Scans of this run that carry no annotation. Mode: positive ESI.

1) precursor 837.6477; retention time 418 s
high [50-100%]: 184.0732; 652.5338 | mid [10-50%]: 185.0769 | low [0-10%]: 651.5270; 777.5642

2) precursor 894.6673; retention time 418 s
high [50-100%]: 836.6076; 753.5779 | low [0-10%]: 184.0726

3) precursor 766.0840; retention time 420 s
high [50-100%]: 624.5157; 580.5274 | mid [10-50%]: 746.5634; 184.0725; 624.5414; 605.5488; 627.5336; 628.5272; 603.5223; 579.5303; 707.5009; 746.5909; 746.6204; 745.5341

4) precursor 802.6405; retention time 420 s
high [50-100%]: 744.5891 | mid [10-50%]: 802.6332; 184.0734 | low [0-10%]: 653.5489

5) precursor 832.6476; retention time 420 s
high [50-100%]: 774.5994 | mid [10-50%]: 832.6476; 184.0729 | low [0-10%]: 773.5273

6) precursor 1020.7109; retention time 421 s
high [50-100%]: 962.6585 | mid [10-50%]: 826.6058; 1020.7180; 627.5345 | low [0-10%]: 768.5405; 184.0734; 768.5677

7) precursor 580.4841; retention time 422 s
high [50-100%]: 517.4582 | mid [10-50%]: 507.4055; 563.4650; 545.4434; 262.2535; 580.4908 | low [0-10%]: 191.1039; 507.3834; 451.3413; 247.1754; 57.0694

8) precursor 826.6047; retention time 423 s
high [50-100%]: 826.6047; 627.5341 | mid [10-50%]: 768.5490 | low [0-10%]: 341.3023; 766.5640; 59.0630

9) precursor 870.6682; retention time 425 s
high [50-100%]: 812.6101 | mid [10-50%]: 870.6628 | low [0-10%]: 184.0732; 729.5837

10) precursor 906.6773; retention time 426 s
high [50-100%]: 848.6142 | mid [10-50%]: 846.5826; 864.5953; 184.0737 | low [0-10%]: 762.6064; 784.6093; 889.3299; 862.5997; 846.6113; 629.5319; 785.5948; 562.3177

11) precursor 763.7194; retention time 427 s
high [50-100%]: 184.0740 | mid [10-50%]: 185.0764; 761.1520 | low [0-10%]: 125.0008; 184.9628; 86.0986; 525.3731; 580.5367

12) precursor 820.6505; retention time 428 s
high [50-100%]: 762.5981 | mid [10-50%]: 820.6483; 184.0740

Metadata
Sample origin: Mus musculus
Material: Retina
Health: control
Method: positive ion mode
Genotype: db/m control
Title: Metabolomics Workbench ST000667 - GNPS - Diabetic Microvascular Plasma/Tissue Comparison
